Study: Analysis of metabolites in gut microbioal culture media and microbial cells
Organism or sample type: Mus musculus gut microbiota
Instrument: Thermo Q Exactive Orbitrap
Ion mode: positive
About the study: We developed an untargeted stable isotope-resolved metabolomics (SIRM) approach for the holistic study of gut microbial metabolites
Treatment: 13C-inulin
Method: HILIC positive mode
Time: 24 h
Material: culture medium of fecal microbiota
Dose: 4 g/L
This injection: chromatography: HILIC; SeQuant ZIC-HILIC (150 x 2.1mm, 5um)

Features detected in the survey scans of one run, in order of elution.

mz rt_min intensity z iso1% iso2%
270.0371 8.59 4.8e7 1 9 9
274.1408 8.59 3.8e7 - - -
268.0303 8.59 3.1e7 1 18 7
212.1132 8.59 2.8e7 - - -
291.1478 8.59 2.5e7 - - -
164.0284 8.59 1.4e7 - - -
282.1466 8.61 3.1e8 - - -
281.1433 8.61 2.6e8 - - -
280.1400 8.61 2.5e8 - - -
283.1500 8.61 2.1e8 - - -
279.1367 8.61 1.8e8 - - -
277.1301 8.61 7.5e7 - - -
278.1334 8.61 7.5e7 - - -
284.1533 8.61 7.4e7 1 19 -
264.1362 8.61 2.7e7 - - -
262.1295 8.61 2.3e7 - - -
263.1328 8.61 2.3e7 - - -
265.1396 8.61 1.9e7 - - -
261.1262 8.61 1.6e7 - - -
275.1233 8.61 1.4e7 - - -
275.0691 8.63 4.5e7 1 10 4
299.0182 8.66 3.7e7 1 9 13
233.1063 8.66 1.9e7 - - -
257.9918 8.66 1.2e7 - - -
320.0905 8.68 3.8e7 1 12 4
238.1231 8.68 3.7e7 - - -
163.0599 8.68 2.6e7 1 5 -
117.0548 8.68 2.6e7 1 6 -
220.0635 8.71 3.9e8 1 9 4
226.0199 8.71 8.6e7 1 8 13
355.1967 8.71 8.4e7 1 15 2
230.0955 8.71 7.3e7 1 10 5
348.2048 8.71 5.4e7 1 30 4
147.0221 8.71 4.1e7 1 5 5
350.2114 8.71 3.8e7 1 13 4
74.0971 8.71 1.9e7 - - -
129.0659 8.71 1.8e7 - - -
225.0803 8.71 1.6e7 - - -
161.0378 8.71 8.7e6 - - -
200.0664 8.71 8.3e6 - - -
249.0535 8.73 1.8e8 1 8 4
230.1131 8.73 8.5e7 1 11 -
307.1702 8.73 2.7e7 - - -
244.0924 8.73 1.4e7 - - -
380.1113 8.73 1.3e7 - - -
347.2014 8.73 1.3e7 - - -
148.0603 8.73 1.1e7 - - -
134.0810 8.73 1.1e7 1 18 19
356.1444 8.73 1.0e7 1 17 -
320.1448 8.75 1.3e8 1 14 2
309.1187 8.75 3.7e7 1 15 -
316.1900 8.75 1.3e7 - - -
133.0608 8.75 1.2e7 - - -
316.0617 8.78 9.7e7 1 6 10
330.1690 8.78 5.8e7 - - -
178.0708 8.78 3.3e7 1 8 -
313.0516 8.78 2.5e7 1 17 10
315.0582 8.78 1.9e7 - - -
263.0149 8.78 1.7e7 1 8 12
205.1181 8.78 1.5e7 - - -
329.1656 8.78 1.4e7 - - -
259.1284 8.80 4.4e8 1 12 -
285.0477 8.80 2.3e8 1 6 8
283.0411 8.80 1.5e8 1 18 7
168.0766 8.80 1.5e8 1 8 1
187.0711 8.80 2.9e7 - - -
221.0587 8.80 2.2e7 - - -
238.0650 8.80 2.1e7 - - -
223.0655 8.80 1.9e7 - - -
305.1708 8.80 1.8e7 2 32 -
224.0688 8.80 1.6e7 1 24 19
267.0818 8.80 1.4e7 - - -
213.1230 8.80 1.4e7 - - -
197.0918 8.80 1.3e7 - - -
148.0425 8.80 9.1e6 - - -
279.0640 8.82 3.5e7 1 9 -
247.1284 8.82 1.5e7 1 13 -
276.1565 8.82 1.4e7 - - -
245.1426 8.82 1.2e7 - - -
236.0584 8.82 1.2e7 1 16 -
162.0759 8.82 9.6e6 - - -
320.1653 8.85 1.4e9 1 0 2
319.1621 8.85 3.1e8 - - -
302.1549 8.85 1.1e8 - - -
284.1445 8.85 3.7e7 - - -
232.1926 8.85 3.7e7 1 19 -
318.1588 8.85 3.2e7 - - -
234.1993 8.85 2.7e7 1 12 14
301.1516 8.85 2.4e7 - - -
230.1859 8.85 1.8e7 1 25 -
168.0960 8.85 1.6e7 - - -
318.1498 8.85 1.6e7 - - -
218.0935 8.85 8.5e6 - - -
243.1270 8.87 3.4e7 - - -
261.1376 8.87 3.3e7 - - -
254.0766 8.87 2.1e7 1 10 -
120.0656 8.87 2.1e7 1 5 -
90.0554 8.87 1.0e7 - - -
305.0797 8.87 9.2e6 1 15 -
208.0546 8.90 8.9e7 - - -
209.0579 8.90 7.2e7 - - -
206.0479 8.90 5.8e7 1 21 4
211.1292 8.90 5.2e7 - - -
173.1647 8.90 5.2e7 1 11 6
210.0613 8.90 5.0e7 - - -
285.1567 8.90 1.4e7 - - -
180.0145 8.90 9.8e6 - - -
210.1258 8.90 9.0e6 - - -
265.0306 8.90 8.3e6 - - -
226.0199 8.92 6.3e8 1 6 9
192.0322 8.92 2.0e8 1 7 4
208.9934 8.92 1.3e7 - - -
136.9725 8.92 1.0e7 - - -
118.9621 8.92 9.4e6 - - -
74.0971 8.94 1.3e7 1 6 -
156.0766 8.97 2.0e8 1 0 -
92.0621 8.97 8.7e7 - - -
305.1465 8.97 7.2e7 - - -
286.1600 8.97 5.9e7 - - -
110.0715 8.97 1.8e7 1 6 -
287.1360 8.97 1.4e7 - - -
304.1431 8.97 1.4e7 - - -
157.0800 8.97 1.3e7 1 6 -
93.0654 8.99 6.7e7 - - -
148.0602 9.01 1.4e7 - - -
193.0808 9.01 8.8e6 - - -
90.0554 9.06 4.1e8 1 12 -
92.0621 9.06 2.3e8 1 0 -
93.0654 9.06 9.0e7 1 1 -
139.0977 9.06 7.2e7 - - -
138.0944 9.09 8.3e6 - - -
212.0042 9.11 2.7e7 1 5 10
130.0498 9.11 1.0e7 - - -
129.0658 9.13 1.1e8 1 6 1
134.0824 9.13 4.6e7 1 3 6
276.1563 9.13 4.1e7 - - -
271.0685 9.13 1.3e7 1 9 9
190.0707 9.13 1.3e7 1 9 -
150.0493 9.13 1.1e7 1 5 4
273.0025 9.16 2.9e7 1 7 13
260.9993 9.16 2.4e7 1 8 8
548.2008 9.18 2.6e7 1 24 4
269.0254 9.21 3.0e7 1 20 9
229.1291 9.21 2.2e7 1 11 -
153.0769 9.23 1.3e7 1 4 -
84.0449 9.23 1.1e7 - - -
122.0723 9.25 4.0e7 - - -
123.0756 9.25 3.5e7 - - -
120.0656 9.25 3.4e7 - - -
74.0971 9.25 1.1e7 - - -
259.1023 9.28 5.1e7 1 18 3
258.0990 9.28 4.3e7 - - -
242.0146 9.28 2.7e7 1 9 13
102.0553 9.28 1.6e7 1 10 -
256.0922 9.28 1.4e7 - - -
147.0763 9.30 3.4e7 1 7 4
134.0632 9.30 1.5e7 - - -
148.0603 9.32 4.3e8 1 9 -
130.0498 9.32 1.6e8 1 8 25
151.0703 9.32 1.6e8 - - -
150.0670 9.32 1.4e8 - - -
152.0736 9.32 5.5e7 1 2 1
175.0711 9.32 4.9e7 1 8 4
133.0599 9.32 4.5e7 - - -
177.0214 9.32 4.2e7 1 7 4
153.0770 9.32 2.2e7 1 2 -
84.0449 9.32 1.7e7 1 6 -
135.0665 9.32 9.3e6 - - -
194.0479 9.35 1.6e8 1 7 5
134.0632 9.37 1.5e7 - - -
102.0553 9.40 1.6e7 - - -
354.1788 9.40 1.3e7 - - -
131.0532 9.40 1.2e7 - - -
420.1425 9.42 1.6e8 1 18 4
146.0923 9.42 2.3e7 1 6 -
101.0600 9.42 2.1e7 - - -
190.1183 9.42 1.4e7 1 7 -
151.1089 9.44 1.9e7 - - -
537.2213 9.47 2.0e7 1 25 4
276.1564 9.59 1.8e8 1 0 1
275.1529 9.59 3.6e7 - - -
104.0709 9.59 2.5e7 1 5 -
258.1459 9.59 1.7e7 - - -
192.0321 9.61 3.2e8 1 8 9
146.0268 9.61 9.4e7 1 6 11
195.0423 9.61 2.1e7 - - -
92.0621 9.61 1.1e7 - - -
108.0843 9.63 2.3e7 - - -
206.0114 9.66 1.0e7 1 8 4
118.0863 9.68 8.1e8 1 6 1
101.0600 9.68 1.2e8 1 6 1
123.1030 9.68 2.9e7 - - -
121.0963 9.68 9.6e6 - - -
397.2104 9.70 1.2e7 - - -
100.0760 9.73 7.7e7 1 0 1
106.0501 9.73 1.4e7 1 7 6
398.2138 9.75 2.0e7 - - -
399.2171 9.75 1.6e7 1 42 12
396.2071 9.75 1.1e7 - - -
395.2037 9.75 8.3e6 - - -
281.1351 9.80 1.5e7 - - -
282.1385 9.80 1.1e7 - - -
280.1318 9.80 9.5e6 - - -
279.1284 9.80 8.9e6 - - -
410.1881 9.94 2.1e7 1 19 -
412.1949 9.94 1.4e7 1 17 10
302.1549 9.97 1.1e7 - - -
321.1494 9.99 1.6e7 - - -
148.1330 9.99 1.5e7 1 7 -
74.0971 10.04 1.2e7 - - -
159.1490 10.06 1.5e7 1 17 1
210.0428 10.06 9.1e6 1 6 4
163.1624 10.09 2.9e7 1 6 7
161.1557 10.09 2.2e7 - - -
176.1027 10.20 5.3e7 1 11 2
159.0762 10.20 3.6e7 1 11 2
255.0460 10.23 9.4e6 1 11 9
259.1393 10.25 1.0e7 1 13 -
241.0306 10.28 1.7e9 1 6 9
481.0537 10.28 1.8e7 1 14 18
122.0271 10.28 1.2e7 1 3 7
345.1759 10.28 1.2e7 1 13 -
120.0112 10.28 1.1e7 - - -
151.9833 10.30 3.3e7 1 4 10
238.1296 10.30 1.1e7 - - -
195.0254 10.30 9.4e6 1 6 9
239.1329 10.30 9.0e6 - - -
197.0410 10.32 4.7e7 1 7 10
277.1387 10.35 3.0e7 1 12 1
177.9988 10.35 8.4e6 - - -
306.1304 10.42 9.2e6 - - -
134.0811 10.44 2.0e7 1 5 1
118.0864 10.44 1.6e7 - - -
258.1444 10.47 2.1e7 1 13 1
74.0971 10.47 1.6e7 - - -
178.0167 10.54 1.2e7 1 6 6
253.1179 10.56 1.5e7 1 13 -
390.1975 10.56 9.9e6 1 15 3
180.0865 10.56 9.9e6 1 6 -
316.0617 10.58 1.8e7 1 6 8
392.1113 10.78 1.1e8 1 17 4
89.0424 10.80 1.5e7 - - -
106.0687 10.89 2.1e7 1 5 6
89.0424 10.92 2.5e7 1 4 5
74.0971 10.97 1.4e7 - - -
201.9835 11.01 4.1e7 1 3 8
147.1401 11.08 2.0e8 - - -
148.1433 11.08 9.0e7 1 11 -
145.1335 11.08 5.5e7 - - -
130.1137 11.08 4.0e7 - - -
392.1112 11.08 2.6e7 1 15 2
131.1171 11.08 1.8e7 1 11 -
151.1534 11.08 1.8e7 - - -
146.1368 11.08 1.7e7 - - -
128.1070 11.08 1.1e7 - - -
437.1690 11.11 1.4e7 1 20 3
247.1396 11.13 8.4e6 1 10 -
74.0971 11.18 1.8e7 - - -
270.1188 11.20 1.1e7 2 26 -
271.1223 11.20 8.5e6 2 20 -
376.9955 11.51 5.2e7 1 10 17
226.1546 11.58 8.0e7 1 12 1
344.0565 11.58 1.5e7 1 20 8
343.0531 11.58 1.2e7 - - -
400.0293 11.61 2.8e7 1 12 11
391.1451 11.63 1.3e7 1 14 3
321.0745 11.73 4.1e7 1 11 4
377.1295 11.80 1.0e7 1 12 3
349.2113 11.82 1.7e7 - - -
74.0971 11.87 1.9e7 - - -
212.1390 11.92 9.7e7 1 11 -
195.1126 11.92 8.3e6 - - -
400.0293 11.94 1.5e7 1 12 14
313.0516 11.94 1.2e7 1 9 9
74.0971 12.01 2.2e7 - - -
121.0649 12.01 9.0e6 1 8 -
116.0982 12.06 2.1e7 - - -
212.0949 12.13 2.0e7 1 8 -
321.0743 12.13 1.1e7 1 11 4
120.1115 12.20 1.1e7 - - -
76.0763 12.23 2.1e7 1 5 9
343.0077 12.28 1.3e7 1 11 13
270.0093 12.28 1.3e7 1 18 8
72.0815 12.28 8.4e6 - - -
133.1244 12.37 9.0e8 - - -
131.1179 12.39 3.2e8 - - -
133.1244 12.47 9.3e8 1 5 4
132.1212 12.47 8.8e7 - - -
137.1377 12.47 8.4e7 - - -
115.0948 12.47 2.3e7 - - -
72.0815 12.47 1.2e7 - - -
116.0981 12.49 2.5e8 1 6 4
114.0915 12.49 7.8e7 - - -
120.1115 12.49 2.3e7 - - -
72.0815 12.54 1.1e7 - - -
136.1344 12.56 1.7e7 - - -
119.1089 12.58 1.1e7 - - -
74.0971 12.73 2.2e7 - - -
313.0150 12.77 1.6e7 1 9 8
134.1278 12.80 1.4e7 - - -
74.0971 12.87 2.5e7 - - -
74.0971 12.92 2.2e7 - - -
74.0971 13.11 2.2e7 - - -
74.0971 13.18 2.5e7 - - -
144.0807 13.30 1.1e7 - - -
86.0970 13.56 8.5e6 1 5 -
74.0971 13.59 3.1e7 1 5 -
254.1606 13.66 1.4e7 - - -
74.0971 13.73 2.6e7 - - -
133.1245 13.83 2.4e7 - - -
200.1391 13.85 3.4e7 1 9 -
117.1024 13.85 9.0e6 1 8 -
241.0307 13.90 8.8e6 1 6 -
72.0815 13.97 1.3e7 - - -
72.0815 13.99 1.7e7 - - -
74.0971 14.04 3.0e7 - - -
72.0815 14.14 2.7e7 - - -
203.1500 14.28 1.8e7 1 9 -
74.0971 14.30 3.1e7 1 5 -
230.1496 14.61 1.8e7 - - -
309.0203 14.64 1.9e7 1 9 9
115.0868 14.85 2.0e7 1 6 3
133.0971 14.90 1.1e8 1 6 2
116.0707 14.90 9.8e7 1 7 2
138.1138 14.90 9.7e6 - - -
121.0875 14.90 9.1e6 - - -
74.0971 14.95 3.4e7 1 6 -
257.1603 14.97 1.6e7 1 12 1
230.1496 15.04 3.3e7 1 11 1
74.0971 15.07 4.3e7 - - -
266.1606 15.16 1.7e7 1 12 -
186.1235 15.31 3.2e7 1 9 1
74.0971 15.50 3.7e7 - - -
252.1337 15.52 2.1e7 1 13 1
74.0971 15.74 3.9e7 1 5 -
243.1448 15.78 4.9e7 1 11 1
216.1339 15.78 3.9e7 1 10 -
74.0971 15.98 3.2e7 - - -
74.0971 16.21 3.5e7 - - -
133.5842 16.21 9.8e6 1 1 -
266.1606 16.26 6.2e7 1 13 1
228.1452 16.26 2.9e7 1 10 -
147.1126 16.29 3.2e7 1 0 1
130.0863 16.29 1.4e7 1 7 1
74.0971 16.43 3.8e7 1 5 -
74.0971 16.57 3.7e7 1 0 -
74.0971 16.64 3.8e7 1 0 -
74.0972 16.91 3.6e7 - - -
175.1187 16.96 1.4e7 1 16 10
285.1663 17.03 1.8e7 1 12 -
258.1556 17.19 1.7e7 1 11 1
74.0971 17.24 4.0e7 - - -
74.0971 17.55 3.8e7 - - -
74.0971 17.70 4.1e7 - - -
74.0971 17.87 6.5e7 1 0 -
74.0972 17.91 4.0e7 1 0 -
214.1294 17.91 2.7e7 1 9 -
271.1507 18.01 1.3e7 1 10 1
74.0971 18.06 3.3e7 - - -
74.0971 18.15 4.5e7 - - -
244.1400 18.18 1.9e7 1 10 -
74.0971 18.22 3.7e7 - - -
74.0971 18.39 4.0e7 - - -
74.0971 18.46 4.5e7 1 0 -
74.0971 18.51 5.6e7 1 0 -
74.0971 18.94 3.7e7 - - -
74.0972 19.12 3.4e7 - - -
74.0971 19.22 4.8e7 1 0 -
74.0971 19.29 3.9e7 1 0 -
74.0971 19.41 4.3e7 1 0 -
74.0971 19.55 4.4e7 - - -
74.0971 19.74 4.3e7 - - -
74.0971 20.05 4.6e7 1 0 -
74.0971 20.31 3.9e7 - - -
74.0971 20.39 4.4e7 - - -
74.0971 20.52 4.6e7 - - -
74.0971 20.58 5.2e7 1 0 -
74.0971 20.69 3.8e7 - - -
74.0971 20.91 6.5e7 - - -
